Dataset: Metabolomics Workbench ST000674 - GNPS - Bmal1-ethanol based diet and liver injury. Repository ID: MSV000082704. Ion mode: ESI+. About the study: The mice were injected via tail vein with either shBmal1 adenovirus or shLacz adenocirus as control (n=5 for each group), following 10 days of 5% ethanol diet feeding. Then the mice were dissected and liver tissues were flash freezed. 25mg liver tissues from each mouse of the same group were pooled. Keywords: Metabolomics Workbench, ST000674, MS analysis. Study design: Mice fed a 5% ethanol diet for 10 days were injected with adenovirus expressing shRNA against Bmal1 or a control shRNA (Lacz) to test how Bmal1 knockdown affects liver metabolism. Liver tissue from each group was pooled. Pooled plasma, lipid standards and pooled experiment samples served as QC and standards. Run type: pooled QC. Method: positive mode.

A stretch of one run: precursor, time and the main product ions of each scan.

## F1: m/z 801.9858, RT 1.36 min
104.1060 -- 4, 483.2502 -- 25, 484.2606 -- 3, 520.3466 -- 7, 542.3225 -- 100, 543.3293 -- 4, 544.3326 -- 4, 568.3319 -- 2
801.9874 -- 30

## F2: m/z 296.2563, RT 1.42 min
57.0740 -- 2, 81.0677 -- 1, 84.0855 -- 1, 86.0603 -- 1, 87.0446 -- 2, 88.0778 -- 2, 121.0260 -- 2, 123.1189 -- 1
125.0362 -- 1, 134.9947 -- 2, 145.0991 -- 1, 149.0228 -- 29, 152.0777 -- 1, 166.0072 -- 5, 184.0204 -- 3, 184.1027 -- 1
194.9128 -- 1, 195.0710 -- 1, 205.0751 -- 1, 205.0892 -- 4, 212.1478 -- 1, 223.1136 -- 2, 236.1765 -- 1, 237.0992 -- 1
237.1275 -- 1, 240.0842 -- 4, 243.2076 -- 1, 251.1519 -- 1, 254.1784 -- 1, 254.2049 -- 1, 261.2326 -- 1, 278.2116 -- 1
279.1353 -- 2, 279.1695 -- 14, 279.2341 -- 8, 296.2606 -- 100

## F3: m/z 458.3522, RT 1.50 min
59.0599 -- 2, 89.0600 -- 5, 119.0814 -- 4, 121.0676 -- 6, 121.1052 -- 3, 133.0842 -- 9, 165.0908 -- 6, 171.1146 -- 2
177.1103 -- 3, 181.1575 -- 2, 199.1713 -- 3, 211.1424 -- 2, 245.2294 -- 6, 247.2070 -- 7, 263.2368 -- 5, 279.1557 -- 3
281.2478 -- 12, 291.2411 -- 5, 315.1819 -- 32, 361.3382 -- 3, 405.3438 -- 18, 423.3270 -- 3, 441.2280 -- 8, 441.2666 -- 5
441.3214 -- 88, 441.3733 -- 2, 458.3510 -- 100

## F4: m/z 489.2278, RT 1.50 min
59.0675 -- 10, 105.0723 -- 12, 119.0883 -- 7, 120.0931 -- 14, 207.0992 -- 14, 209.1139 -- 23, 416.2134 -- 6, 472.2702 -- 7
489.2224 -- 100

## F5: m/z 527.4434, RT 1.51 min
59.0628 -- 15, 71.0864 -- 1, 86.0980 -- 2, 104.1104 -- 3, 162.9477 -- 1, 181.0236 -- 1, 184.0753 -- 4, 203.0464 -- 3
424.2321 -- 2, 426.2039 -- 3, 455.1895 -- 3, 467.1709 -- 3, 468.2764 -- 11, 469.1636 -- 4, 478.2656 -- 2, 491.3190 -- 3
497.7732 -- 3, 497.7871 -- 5, 502.3503 -- 2, 510.3251 -- 9, 510.3937 -- 1, 518.3306 -- 4, 527.4394 -- 100

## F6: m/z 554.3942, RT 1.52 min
184.0728 -- 48, 478.3310 -- 4, 496.3390 -- 100, 554.3916 -- 16

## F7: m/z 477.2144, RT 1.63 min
117.0092 -- 7, 147.0178 -- 5, 159.0159 -- 4, 165.0303 -- 14, 183.0407 -- 27, 215.0834 -- 2, 229.0010 -- 58, 379.1089 -- 17
435.1709 -- 100, 477.2175 -- 60

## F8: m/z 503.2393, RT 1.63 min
59.0630 -- 11, 104.1064 -- 5, 105.0707 -- 4, 105.1149 -- 4, 119.0840 -- 10, 131.0065 -- 4, 161.0146 -- 5, 297.0717 -- 4
313.2614 -- 2, 314.2877 -- 4, 320.2799 -- 2, 320.2913 -- 4, 383.1516 -- 5, 399.2359 -- 3, 400.2475 -- 7, 443.2704 -- 7
443.2882 -- 2, 444.2740 -- 100, 486.2845 -- 6, 486.3437 -- 3, 503.2363 -- 81

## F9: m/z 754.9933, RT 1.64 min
104.1071 -- 4, 184.0728 -- 7, 459.2470 -- 20, 478.3321 -- 7, 496.3396 -- 74, 497.3435 -- 7, 518.3212 -- 100, 519.3243 -- 8
754.9888 -- 24

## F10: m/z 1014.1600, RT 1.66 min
459.2493 -- 27, 460.2522 -- 6, 518.3220 -- 100, 519.3253 -- 41, 1014.1528 -- 45

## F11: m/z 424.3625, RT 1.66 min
89.0614 -- 13, 133.0857 -- 19, 151.0960 -- 3, 155.0112 -- 3, 177.1134 -- 4, 195.1214 -- 3, 239.1495 -- 100, 407.2606 -- 5
407.3382 -- 45, 424.3612 -- 97

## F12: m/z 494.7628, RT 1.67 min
147.0242 -- 4, 184.0722 -- 62, 435.1680 -- 100, 472.7713 -- 7, 476.3888 -- 26, 477.2183 -- 59

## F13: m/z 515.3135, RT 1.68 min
86.0964 -- 1, 104.1086 -- 9, 118.9206 -- 1, 136.9327 -- 1, 162.9452 -- 3, 184.0742 -- 1, 192.9540 -- 1, 240.0986 -- 1
290.9375 -- 1, 295.2137 -- 1, 296.0597 -- 1, 313.2704 -- 3, 316.9498 -- 2, 316.9685 -- 1, 330.2008 -- 1, 359.1790 -- 1
375.1600 -- 1, 419.1837 -- 2, 419.1963 -- 1, 419.2595 -- 2, 431.1911 -- 5, 449.2043 -- 1, 462.4205 -- 1, 475.2136 -- 3
475.2404 -- 1, 476.7656 -- 2, 478.2613 -- 3, 478.3049 -- 1, 478.3280 -- 11, 485.7760 -- 6, 496.3478 -- 1, 515.3148 -- 100

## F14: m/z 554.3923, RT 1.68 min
104.1077 -- 3, 184.0737 -- 14, 478.3307 -- 8, 496.3409 -- 100, 554.3911 -- 11

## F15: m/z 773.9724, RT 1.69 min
104.1078 -- 8, 459.2551 -- 19, 518.3216 -- 64, 519.3364 -- 8, 534.2938 -- 100, 773.9620 -- 24

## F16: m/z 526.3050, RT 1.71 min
86.0969 -- 7, 104.1048 -- 9, 127.0041 -- 6, 184.0694 -- 10, 203.0060 -- 13, 385.2702 -- 4, 419.1885 -- 11, 459.2666 -- 43
483.2494 -- 20, 509.3832 -- 57, 518.3263 -- 12, 526.3060 -- 100

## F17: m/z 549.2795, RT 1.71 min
59.0629 -- 18, 104.1127 -- 1, 119.0839 -- 9, 120.0879 -- 4, 133.0666 -- 1, 184.0761 -- 4, 185.0819 -- 6, 493.2322 -- 12
532.1976 -- 20, 549.2812 -- 100

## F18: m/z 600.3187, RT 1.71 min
104.1081 -- 5, 133.0854 -- 3, 262.0825 -- 3, 415.2513 -- 13, 437.2090 -- 39, 459.2494 -- 44, 518.3237 -- 100, 540.3069 -- 17
583.4512 -- 5, 600.3208 -- 68

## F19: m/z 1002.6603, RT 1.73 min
104.1082 -- 1, 184.0739 -- 1, 459.2536 -- 1, 478.3268 -- 1, 496.3409 -- 10, 497.3435 -- 1, 510.3551 -- 1, 518.3254 -- 6
754.9913 -- 1, 991.6736 -- 27, 992.6739 -- 4, 1002.6589 -- 100

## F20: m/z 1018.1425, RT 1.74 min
104.1087 -- 3, 184.0738 -- 14, 478.3294 -- 4, 496.3387 -- 48, 497.3433 -- 16, 504.3464 -- 5, 518.3198 -- 5, 522.3539 -- 46
523.3600 -- 14, 599.4318 -- 4, 625.4573 -- 4, 955.5094 -- 3, 1013.6320 -- 2, 1018.1368 -- 100

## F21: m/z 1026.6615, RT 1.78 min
104.1078 -- 1, 459.2497 -- 8, 485.2656 -- 3, 496.3402 -- 5, 497.3436 -- 2, 510.3541 -- 2, 518.3214 -- 51, 519.3245 -- 5
520.3334 -- 1, 522.3593 -- 2, 523.3539 -- 1, 532.3351 -- 1, 534.2936 -- 3, 536.2937 -- 2, 544.3369 -- 23, 545.3433 -- 3
1013.6553 -- 60, 1014.6575 -- 10, 1026.6625 -- 100

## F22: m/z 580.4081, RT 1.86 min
104.1082 -- 2, 184.0731 -- 16, 504.3467 -- 6, 522.3560 -- 100, 580.4090 -- 12

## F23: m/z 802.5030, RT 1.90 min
104.1098 -- 4, 184.0801 -- 1, 485.2608 -- 6, 518.3300 -- 5, 522.3819 -- 6, 532.3258 -- 15, 541.8337 -- 6, 544.3522 -- 27
696.3222 -- 5, 802.5070 -- 100

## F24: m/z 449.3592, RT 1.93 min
59.0584 -- 2, 59.0646 -- 12, 83.0904 -- 2, 109.1021 -- 3, 125.0977 -- 1, 149.0986 -- 1, 291.2245 -- 5, 315.2697 -- 2
319.1938 -- 2, 385.3487 -- 10, 385.3598 -- 8, 389.3447 -- 13, 390.2628 -- 8, 403.3452 -- 10, 403.3583 -- 24, 413.3450 -- 23
419.1678 -- 2, 419.2053 -- 2, 431.3472 -- 39, 449.3615 -- 100

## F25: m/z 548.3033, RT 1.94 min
104.1078 -- 3, 119.0861 -- 26, 133.0657 -- 5, 184.0723 -- 21, 263.1293 -- 7, 307.1137 -- 3, 397.2007 -- 7, 411.1813 -- 4
447.1946 -- 4, 489.2380 -- 4, 503.2617 -- 4, 530.3595 -- 7, 531.2738 -- 100, 548.3082 -- 60

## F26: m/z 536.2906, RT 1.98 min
165.0313 -- 3, 183.0428 -- 12, 184.0723 -- 7, 198.9953 -- 4, 229.0039 -- 32, 281.0585 -- 4, 337.2048 -- 3, 379.0982 -- 2
379.1152 -- 4, 434.1600 -- 6, 435.1711 -- 100, 435.2027 -- 2, 476.2606 -- 5, 478.1738 -- 3, 491.2226 -- 7, 491.2404 -- 13
495.0827 -- 3, 501.3923 -- 13, 518.3828 -- 3, 519.3911 -- 7, 519.4085 -- 9, 528.3763 -- 3, 536.2897 -- 39

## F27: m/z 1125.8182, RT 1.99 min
473.2640 -- 5, 474.2669 -- 3, 532.3384 -- 78, 533.3419 -- 51, 544.3384 -- 16, 545.3399 -- 2, 616.1774 -- 3, 1125.8046 -- 100

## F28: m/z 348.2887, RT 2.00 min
91.0533 -- 3, 98.9852 -- 8, 113.0592 -- 4, 129.0749 -- 3, 131.0905 -- 3, 133.1002 -- 1, 135.0777 -- 3, 145.0993 -- 3
161.1273 -- 2, 173.0982 -- 1, 174.9952 -- 5, 176.9888 -- 10, 183.1189 -- 5, 187.1355 -- 2, 203.1810 -- 3, 219.1347 -- 3
231.1778 -- 3, 235.1509 -- 4, 252.9921 -- 2, 254.9968 -- 8, 267.2095 -- 1, 303.2404 -- 10, 330.9993 -- 24, 331.2559 -- 3
331.2880 -- 2, 348.2880 -- 100

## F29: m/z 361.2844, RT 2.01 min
59.0639 -- 100, 129.0612 -- 2, 163.0756 -- 6, 164.0761 -- 7, 240.9882 -- 24, 326.2745 -- 4, 361.2830 -- 74

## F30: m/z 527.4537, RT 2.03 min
89.0609 -- 17, 90.0644 -- 4, 133.0857 -- 38, 134.0892 -- 13, 177.1117 -- 12, 178.1144 -- 8, 221.1398 -- 4, 222.1360 -- 2
223.0496 -- 5, 224.0531 -- 5, 239.1510 -- 4, 283.1731 -- 4, 284.1734 -- 3, 321.0268 -- 3, 327.2006 -- 95, 328.2045 -- 100
397.0624 -- 2, 398.0643 -- 4, 453.1147 -- 2, 454.1298 -- 17, 457.1460 -- 3, 471.1183 -- 7, 510.1923 -- 71, 510.2310 -- 2
510.4066 -- 37, 522.3531 -- 4

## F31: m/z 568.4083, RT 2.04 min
104.1079 -- 2, 184.0732 -- 11, 492.3437 -- 6, 510.3564 -- 100, 568.4088 -- 14

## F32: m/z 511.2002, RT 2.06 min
86.0982 -- 3, 104.1078 -- 18, 105.1111 -- 5, 125.0010 -- 5, 184.0729 -- 100, 185.0760 -- 24, 258.1101 -- 3, 328.2909 -- 6
455.1345 -- 35, 493.3476 -- 51, 511.1965 -- 54

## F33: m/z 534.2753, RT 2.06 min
223.0528 -- 2, 244.9978 -- 4, 279.1127 -- 3, 321.0317 -- 6, 335.1763 -- 5, 377.0922 -- 16, 433.1544 -- 100, 474.2708 -- 4
475.2673 -- 21, 478.2129 -- 6, 489.2175 -- 6, 534.2726 -- 63

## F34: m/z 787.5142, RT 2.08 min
104.1073 -- 3, 184.0730 -- 4, 185.0721 -- 2, 473.2689 -- 19, 474.2627 -- 17, 510.3386 -- 3, 510.3647 -- 14, 511.3616 -- 11
512.3703 -- 3, 531.2745 -- 7, 532.2661 -- 3, 532.2916 -- 5, 532.3364 -- 100, 533.3408 -- 49, 544.3380 -- 4, 549.2986 -- 7
553.2421 -- 3, 787.5226 -- 18

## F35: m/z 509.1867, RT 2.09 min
57.0716 -- 1, 104.1065 -- 2, 141.0721 -- 1, 147.0215 -- 3, 147.1150 -- 1, 149.0272 -- 2, 159.0810 -- 4, 175.0127 -- 1
175.0313 -- 1, 205.0423 -- 3, 215.1408 -- 2, 223.0529 -- 13, 239.0452 -- 1, 241.0650 -- 5, 271.2010 -- 3, 279.1056 -- 2
297.1377 -- 1, 299.0829 -- 2, 321.0260 -- 6, 323.0333 -- 4, 324.0346 -- 3, 335.1763 -- 2, 338.1888 -- 1, 378.0935 -- 2
378.1154 -- 2, 379.0992 -- 5, 380.0934 -- 5, 380.1098 -- 4, 397.0572 -- 8, 434.1550 -- 1, 435.1628 -- 4, 436.1633 -- 9
453.1230 -- 31, 491.2053 -- 1, 492.2285 -- 10, 509.1870 -- 100

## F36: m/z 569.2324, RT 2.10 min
104.1041 -- 1, 184.0679 -- 1, 184.0764 -- 1, 223.0530 -- 1, 453.1150 -- 1, 453.1566 -- 1, 455.1336 -- 11, 477.1117 -- 1
493.3477 -- 2, 509.1830 -- 4, 510.3575 -- 5, 511.2010 -- 8, 511.3599 -- 17, 534.2417 -- 1, 567.4064 -- 1, 569.2280 -- 100

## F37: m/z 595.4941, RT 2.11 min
86.1028 -- 4, 95.0840 -- 5, 137.1325 -- 6, 184.0717 -- 40, 185.0717 -- 4, 279.2332 -- 7, 375.3568 -- 8, 391.3604 -- 16
403.3556 -- 5, 405.3668 -- 21, 417.3427 -- 4, 419.3814 -- 13, 421.3811 -- 9, 431.3106 -- 5, 435.3480 -- 10, 447.3250 -- 5
449.3444 -- 5, 463.3815 -- 16, 475.3157 -- 5, 498.0901 -- 5, 508.3680 -- 7, 523.4604 -- 6, 532.3284 -- 5, 535.1844 -- 15
535.2934 -- 9, 535.3428 -- 18, 536.2844 -- 4, 537.3732 -- 4, 541.4539 -- 15, 542.4668 -- 17, 559.4664 -- 65, 560.4754 -- 48
577.4821 -- 100, 578.3431 -- 4, 578.5010 -- 10, 595.4913 -- 84

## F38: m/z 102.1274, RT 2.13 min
58.0679 -- 9, 60.0485 -- 100, 60.0849 -- 13, 74.0983 -- 2, 102.1298 -- 86

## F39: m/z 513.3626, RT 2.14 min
89.0579 -- 1, 104.1064 -- 3, 105.1123 -- 2, 127.0005 -- 2, 184.0763 -- 7, 185.0752 -- 4, 186.0811 -- 9, 187.0808 -- 2
239.1458 -- 2, 260.1111 -- 1, 264.2305 -- 1, 289.1441 -- 2, 295.1983 -- 1, 327.2024 -- 1, 328.1974 -- 1, 393.1393 -- 5
393.1660 -- 6, 453.1810 -- 15, 453.2017 -- 3, 456.1207 -- 1, 456.1411 -- 9, 457.1431 -- 31, 475.1574 -- 1, 493.3464 -- 2
495.3582 -- 7, 513.3656 -- 100

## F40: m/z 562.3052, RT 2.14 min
59.0637 -- 1, 74.0997 -- 18, 119.0817 -- 3, 245.0016 -- 5, 433.1564 -- 3, 445.2526 -- 4, 452.1783 -- 3, 489.2217 -- 2
504.3504 -- 6, 531.2737 -- 9, 532.3194 -- 2, 532.3462 -- 7, 562.3079 -- 100
